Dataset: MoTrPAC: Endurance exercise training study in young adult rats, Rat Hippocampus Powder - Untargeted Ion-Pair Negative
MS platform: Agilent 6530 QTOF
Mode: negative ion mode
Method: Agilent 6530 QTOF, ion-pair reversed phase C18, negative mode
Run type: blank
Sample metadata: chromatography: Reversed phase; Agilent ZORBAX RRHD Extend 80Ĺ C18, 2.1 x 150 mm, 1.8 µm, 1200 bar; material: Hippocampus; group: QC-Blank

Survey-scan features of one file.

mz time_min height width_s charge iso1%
980.017 0.27 2.7e5 3 1 23
982.992 0.27 3.1e4 3 1 23
955.971 0.27 1.8e4 3 1 22
1037.932 0.27 1.0e4 3 1 29
966.000 0.27 9.0e3 5 - -
1155.976 0.27 6.9e3 3 - -
1062.021 0.27 6.4e3 5 - -
59.014 0.37 9.3e3 6 - -
310.202 0.37 5.3e3 6 1 34
476.964 0.85 2.3e3 10 - -
616.919 0.85 2.1e3 13 - -
505.001 1.02 6.3e3 3 - -
482.982 1.02 4.9e3 3 - -
1037.930 1.02 2.9e3 37 - -
158.939 1.02 2.1e3 7 - -
602.973 1.04 2.5e3 7 - -
949.006 1.05 4.1e3 6 - -
1030.994 1.05 4.0e3 5 - -
1052.948 1.05 2.8e3 6 - -
908.993 1.05 2.5e3 6 - -
635.008 1.07 9.2e3 6 - -
728.971 1.07 7.8e3 7 - -
1014.965 1.07 7.3e3 5 - -
974.968 1.07 6.8e3 5 - -
59.014 1.07 6.4e3 7 - -
646.972 1.07 6.1e3 7 - -
1056.964 1.07 5.7e3 5 - -
1098.961 1.07 5.5e3 5 - -
759.005 1.07 4.8e3 5 - -
936.968 1.07 4.7e3 5 - -
770.963 1.07 4.4e3 4 - -
978.961 1.07 3.3e3 5 - -
986.942 1.07 2.3e3 5 - -
868.953 1.07 2.3e3 6 - -
1082.961 1.07 2.2e3 4 - -
714.944 1.07 2.1e3 11 - -
621.045 1.09 3.3e3 6 - -
752.975 1.09 3.0e3 8 - -
1090.956 1.09 2.9e3 5 - -
794.975 1.09 2.9e3 5 - -
876.974 1.09 2.5e3 6 - -
522.973 1.10 6.0e3 9 - -
546.988 1.10 2.9e3 10 - -
744.995 1.10 2.7e3 7 - -
886.957 1.10 2.6e3 7 - -
670.985 1.10 2.4e3 8 - -
662.988 1.10 2.3e3 9 - -
620.935 1.10 2.3e3 9 - -
516.954 1.12 3.3e3 9 - -
598.959 1.12 2.8e3 9 - -
680.959 1.12 2.6e3 5 - -
580.987 1.12 2.5e3 7 - -
340.995 1.12 2.1e3 8 - -
622.971 1.12 2.1e3 7 - -
498.983 1.14 3.4e3 9 - -
217.003 1.19 4.5e3 9 - -
116.928 1.20 4.5e3 10 - -
160.935 1.34 3.6e3 6 - -
498.982 1.42 3.8e3 49 - -
580.985 1.42 3.7e3 8 - -
505.000 1.42 2.8e3 45 - -
422.997 1.44 4.0e3 16 - -
59.014 1.44 3.1e3 8 - -
340.993 1.44 2.4e3 6 - -
130.944 1.45 3.1e3 7 - -
532.920 1.72 2.7e3 62 1 40
381.009 1.74 7.5e3 52 - -
680.960 1.74 2.3e3 89 - -
592.938 1.75 3.2e3 56 - -
434.949 1.75 3.2e3 38 - -
598.957 1.75 3.0e3 116 - -
234.976 1.77 4.8e3 50 1 12
398.982 1.77 4.8e3 36 - -
516.954 1.77 3.6e3 88 - -
416.978 1.77 3.1e3 14 - -
476.965 1.77 2.9e3 63 - -
474.968 1.79 6.2e3 67 - -
456.995 1.79 5.8e3 46 - -
299.006 1.79 4.8e3 58 - -
492.948 1.79 2.5e3 20 - -
400.978 1.79 2.3e3 16 - -
141.017 1.80 4.0e3 16 - -
480.985 1.82 6.2e3 74 1 26
656.953 1.82 3.3e3 75 - -
662.987 1.82 2.2e3 49 - -
374.992 1.83 5.3e3 49 - -
392.965 1.83 3.4e3 59 - -
510.934 1.83 2.9e3 65 - -
594.936 1.83 2.1e3 51 - -
558.967 1.85 3.9e3 57 - -
512.931 1.85 2.1e3 52 - -
545.015 1.87 4.8e3 51 - -
492.957 1.87 2.4e3 15 - -
610.906 1.90 2.2e3 37 - -
587.002 1.90 2.1e3 38 - -
698.925 1.92 2.3e3 10 - -
550.888 1.93 2.4e3 52 - -
621.001 1.95 5.6e3 48 - -
720.975 1.95 4.2e3 49 - -
632.888 1.95 2.3e3 32 1 38
616.922 1.97 2.9e3 101 - -
722.973 1.98 2.2e3 38 - -
658.942 2.00 3.3e3 52 - -
634.885 2.00 2.4e3 75 - -
116.929 2.02 9.9e3 61 - -
463.012 2.02 7.9e3 60 1 22
714.959 2.02 3.9e3 49 - -
640.969 2.02 3.5e3 58 1 30
482.982 2.02 3.2e3 54 - -
738.957 2.02 2.3e3 10 - -
674.942 2.05 2.4e3 81 - -
696.923 2.07 2.2e3 55 - -
216.854 2.08 5.3e3 63 - -
627.018 2.08 3.1e3 42 - -
814.935 2.13 2.1e3 51 1 41
538.998 2.17 6.3e3 54 1 21
732.933 2.17 2.9e3 69 - -
556.971 2.18 8.7e3 58 1 20
614.920 2.18 3.0e3 45 - -
796.961 2.18 2.9e3 49 - -
696.986 2.18 2.6e3 37 - -
738.950 2.18 2.4e3 62 - -
638.974 2.20 6.7e3 56 - -
703.003 2.20 3.3e3 42 1 29
552.885 2.20 2.4e3 39 - -
644.988 2.20 2.1e3 49 - -
217.003 2.22 8.3e3 78 - -
632.956 2.22 3.1e3 28 1 31
802.977 2.23 2.5e3 31 - -
614.983 2.23 2.1e3 47 - -
492.950 2.25 2.3e3 31 - -
562.987 2.28 3.4e3 48 - -
734.927 2.28 2.3e3 34 1 56
494.936 2.28 2.1e3 52 - -
692.911 2.30 2.2e3 46 - -
534.918 2.32 2.3e3 97 - -
374.926 2.35 2.2e3 5 - -
574.952 2.52 3.7e3 88 - -
576.940 2.53 2.7e3 59 - -
552.885 2.75 2.1e3 35 - -
574.948 2.88 2.5e3 34 1 34
434.950 3.22 2.3e3 23 - -
980.017 3.86 2.3e5 4 1 21
1037.931 3.86 6.7e4 4 1 32
1051.946 3.86 1.6e4 4 - -
1079.941 3.86 1.6e4 4 1 40
955.971 3.86 6.5e3 3 - -
1122.960 3.86 6.0e3 5 - -
1155.978 3.86 4.4e3 7 - -
299.006 3.96 2.8e3 64 - -
374.992 3.98 3.0e3 46 - -
574.951 4.10 2.4e3 21 - -
429.949 4.30 3.3e3 87 - -
511.951 4.31 2.8e3 83 - -
447.921 4.40 2.9e3 93 - -
605.909 4.45 2.5e3 79 - -
217.003 4.46 6.1e3 105 - -
474.968 4.46 3.0e3 82 - -
611.925 4.46 2.6e3 78 - -
529.924 4.51 4.0e3 83 1 39
456.995 4.51 2.1e3 67 - -
435.966 4.53 2.2e3 93 - -
687.911 4.60 2.1e3 49 - -
158.939 4.66 1.5e4 116 - -
141.017 4.70 2.6e3 23 - -
159.940 4.73 2.5e3 36 - -
574.948 4.78 2.1e3 41 - -
365.919 4.99 3.2e3 115 - -
291.989 5.06 3.3e3 54 - -
347.946 5.08 2.1e3 21 - -
462.924 5.14 2.2e3 16 - -
216.854 5.49 2.2e3 28 - -
362.292 5.61 2.2e3 4 - -
102.976 5.66 3.1e3 41 - -
310.203 5.88 8.9e3 6 1 26
422.932 5.88 2.6e3 15 - -
201.958 5.88 2.5e3 6 - -
119.036 5.88 2.2e3 4 - -
117.930 5.88 2.2e3 4 - -
236.972 5.89 3.3e3 6 - -
251.974 5.89 2.3e3 42 - -
454.065 5.89 2.2e3 4 - -
346.296 5.99 2.0e4 5 1 23
59.014 5.99 1.5e4 7 - -
132.924 5.99 7.6e3 6 - -
131.929 5.99 3.7e3 6 - -
131.943 5.99 2.9e3 6 - -
332.281 5.99 2.3e3 5 - -
116.929 6.01 4.5e4 6 - -
130.944 6.01 1.9e4 7 - -
368.154 6.01 9.6e3 4 1 27
476.142 6.01 8.5e3 4 1 48
462.126 6.01 7.9e3 5 1 42
234.976 6.01 7.1e3 44 - -
100.934 6.01 6.2e3 5 - -
99.926 6.01 5.3e3 7 - -
117.929 6.01 4.8e3 7 - -
115.921 6.01 3.0e3 6 - -
490.157 6.01 2.8e3 5 - -
500.105 6.01 2.6e3 5 - -
486.089 6.01 2.6e3 5 - -
118.926 6.03 5.9e3 5 - -
114.934 6.03 2.6e3 6 - -
164.889 6.03 2.4e3 8 - -
216.854 6.04 2.9e3 34 - -
382.984 6.08 2.1e3 8 - -
616.921 6.19 2.1e3 11 - -
658.940 6.23 2.2e3 14 - -
582.959 6.26 2.6e3 70 - -
576.933 6.31 2.7e3 12 - -
700.928 6.39 2.2e3 88 - -
436.948 6.39 2.1e3 30 - -
664.962 6.44 2.9e3 92 - -
442.968 6.44 2.1e3 56 - -
498.983 6.49 8.2e3 90 - -
340.994 6.51 6.7e3 86 1 14
299.006 6.51 5.4e3 100 - -
416.980 6.51 3.9e3 40 - -
374.992 6.51 3.1e3 82 - -
424.001 6.51 2.5e3 84 - -
722.949 6.51 2.5e3 78 - -
618.918 6.51 2.4e3 36 - -
746.963 6.51 2.3e3 60 - -
141.017 6.53 7.4e3 92 - -
580.986 6.53 6.1e3 101 - -
518.952 6.53 3.2e3 80 - -
176.988 6.53 3.1e3 17 - -
574.953 6.53 2.4e3 12 - -
476.962 6.53 2.3e3 29 - -
616.933 6.53 2.1e3 10 - -
434.951 6.54 3.3e3 49 - -
622.973 6.56 4.9e3 107 - -
682.947 6.56 2.6e3 45 - -
576.932 6.56 2.4e3 28 - -
646.960 6.56 2.2e3 47 - -
398.981 6.57 5.5e3 108 - -
600.951 6.57 2.9e3 106 - -
562.976 6.57 2.3e3 14 - -
534.919 6.57 2.1e3 35 - -
516.955 6.61 6.1e3 96 1 27
506.004 6.61 2.7e3 82 - -
481.987 6.61 2.1e3 13 - -
316.979 6.62 2.4e3 79 - -
540.971 6.76 4.8e3 82 - -
616.928 6.76 2.3e3 8 - -
456.995 6.77 2.4e3 98 - -
480.985 6.79 8.4e3 97 - -
546.989 6.79 4.7e3 99 - -
640.946 6.79 3.2e3 65 - -
334.978 6.81 2.3e3 13 - -
422.997 6.82 1.5e4 108 - -
505.000 6.82 1.5e4 107 - -
464.988 6.82 2.9e3 68 - -
494.931 6.82 2.3e3 69 - -
522.972 6.84 5.2e3 106 - -
305.023 6.86 3.5e3 53 - -
618.918 6.86 2.7e3 35 - -
587.003 6.87 8.4e3 101 - -
598.958 6.87 4.9e3 106 - -
440.969 6.87 4.8e3 96 - -
524.970 6.87 3.0e3 75 - -
680.961 6.89 3.5e3 96 1 28
616.927 6.92 2.2e3 59 - -
482.982 7.02 3.7e3 100 - -
474.968 7.04 3.0e3 101 - -
347.011 7.07 3.0e3 107 - -
562.985 7.09 3.7e3 92 - -
381.009 7.14 8.2e3 108 - -
558.958 7.14 2.1e3 12 - -
640.950 7.19 2.4e3 33 - -
604.974 7.21 3.8e3 100 1 22
556.969 7.21 3.4e3 100 - -
382.986 7.27 2.2e3 36 - -
511.017 7.29 4.5e3 93 - -
576.934 7.29 2.3e3 27 - -
429.014 7.31 2.9e3 75 - -
217.003 7.32 9.2e3 111 - -
387.026 7.32 6.6e3 90 - -
662.988 7.32 3.2e3 91 - -
686.974 7.32 2.7e3 43 - -
551.031 7.32 2.5e3 10 - -
400.978 7.32 2.4e3 96 - -
980.017 7.34 3.2e5 3 1 21
982.991 7.34 7.5e4 3 1 22
1051.946 7.34 5.6e4 3 1 32
1037.931 7.34 3.7e4 3 1 29
955.972 7.34 1.6e4 3 - -
1062.018 7.34 9.5e3 4 - -
628.991 7.37 4.5e3 99 - -
658.929 7.37 2.1e3 17 - -
658.941 7.39 2.1e3 20 - -
593.020 7.49 2.9e3 68 - -
214.181 7.56 4.7e3 24 - -
143.991 7.56 2.7e3 46 - -
390.144 7.56 2.2e3 21 - -
669.005 7.57 3.3e3 69 - -
710.994 7.57 2.8e3 85 1 28
704.975 7.57 2.5e3 100 - -
296.184 7.59 3.5e3 22 - -
472.146 7.59 2.8e3 21 - -
536.176 7.59 2.6e3 20 - -
606.974 7.59 2.2e3 26 - -
469.029 7.61 5.3e3 94 - -
578.165 7.64 2.2e3 20 - -
372.170 7.66 3.4e3 20 - -
545.013 7.66 3.1e3 62 - -
460.190 7.67 2.8e3 18 - -
463.012 7.69 7.6e3 104 - -
564.981 7.69 2.5e3 43 - -
686.976 7.72 2.1e3 17 - -
545.009 7.74 2.8e3 8 - -
454.174 7.76 4.2e3 21 - -
425.972 7.77 2.9e3 34 - -
378.187 7.77 2.8e3 21 - -
507.975 7.79 3.0e3 63 - -
146.966 7.81 1.4e4 28 - -
219.977 7.82 2.3e3 12 - -
217.003 8.20 2.8e3 9 - -
116.928 8.37 2.8e3 9 - -
130.944 8.64 3.6e3 32 - -
217.003 8.82 2.4e3 17 - -
381.009 9.44 2.5e3 24 - -
61.989 9.77 1.4e4 28 - -
59.015 9.77 4.9e3 8 - -
369.277 9.80 4.2e3 8 1 20
982.991 10.60 2.8e5 4 1 20
980.017 10.60 1.1e5 4 1 22
1051.945 10.60 4.3e3 4 1 51
486.876 10.60 2.6e3 14 - -
955.970 10.60 2.1e3 6 - -
656.831 10.63 4.1e3 12 - -
741.809 10.63 3.9e3 13 - -
571.854 10.63 3.7e3 11 - -
996.742 10.63 2.5e3 15 - -
826.787 10.65 3.4e3 13 - -
316.921 10.65 2.2e3 15 - -
911.764 10.67 3.1e3 14 - -
1081.720 10.67 2.5e3 14 - -
194.989 11.20 3.4e3 9 - -
326.193 11.22 4.6e4 57 1 15
130.944 11.22 1.5e4 27 - -
132.924 11.22 6.0e3 22 - -
178.977 11.22 4.7e3 8 - -
84.991 11.22 3.6e3 7 - -
443.182 11.22 3.0e3 7 1 18
241.010 11.22 2.6e3 5 - -
130.992 11.22 2.3e3 6 - -
131.944 11.22 2.3e3 13 - -
395.149 11.23 2.5e3 31 - -
124.984 11.27 3.3e4 57 - -
112.986 11.27 3.7e3 12 - -
377.190 11.27 3.3e3 11 1 19
100.934 11.27 3.2e3 31 - -
115.920 11.30 3.3e3 13 - -
826.786 11.36 5.7e3 7 - -
996.741 11.36 5.3e3 7 - -
571.854 11.36 4.9e3 7 - -
1081.719 11.36 4.8e3 8 - -
911.763 11.36 4.6e3 8 - -
656.832 11.36 4.6e3 7 - -
401.898 11.36 3.1e3 17 - -
741.809 11.38 5.5e3 8 - -
1166.696 11.38 4.0e3 8 - -
316.921 11.38 3.2e3 9 - -
486.876 11.40 3.4e3 15 - -
399.323 11.46 4.0e3 6 - -
402.297 11.48 4.4e3 7 - -
339.302 11.48 2.4e3 8 1 22
226.995 11.48 2.2e3 15 - -
372.214 11.53 6.6e3 6 1 25
366.264 11.55 6.4e3 7 1 25
231.943 11.55 2.5e3 9 - -
212.979 11.68 9.0e3 6 - -
477.184 11.68 4.7e3 5 1 23
168.989 11.68 3.4e3 8 - -
357.312 11.75 2.1e3 6 1 37
399.323 11.83 1.3e4 8 1 27
259.001 11.83 2.3e3 13 - -
402.298 11.85 1.5e4 7 1 20
339.302 11.85 6.2e3 8 1 24
244.986 11.90 3.6e3 9 - -
180.989 11.90 2.1e3 11 - -
357.312 12.03 2.6e3 5 1 25
432.271 12.10 5.0e3 8 1 27
387.025 12.10 4.8e3 6 1 19
469.029 12.10 3.1e3 8 - -
472.004 12.10 2.4e3 8 1 28
545.016 12.11 3.1e3 10 1 29
505.001 12.11 3.1e3 12 - -
587.003 12.11 2.8e3 7 1 24
627.019 12.11 2.7e3 8 - -
383.983 12.11 2.5e3 9 - -
463.013 12.13 6.0e3 9 1 18
381.009 12.13 5.5e3 10 - -
465.987 12.13 4.0e3 11 - -
299.006 12.13 3.3e3 10 - -
422.998 12.13 3.1e3 11 - -
507.975 12.13 2.4e3 10 - -
547.990 12.13 2.3e3 9 - -
425.972 12.13 2.2e3 7 - -
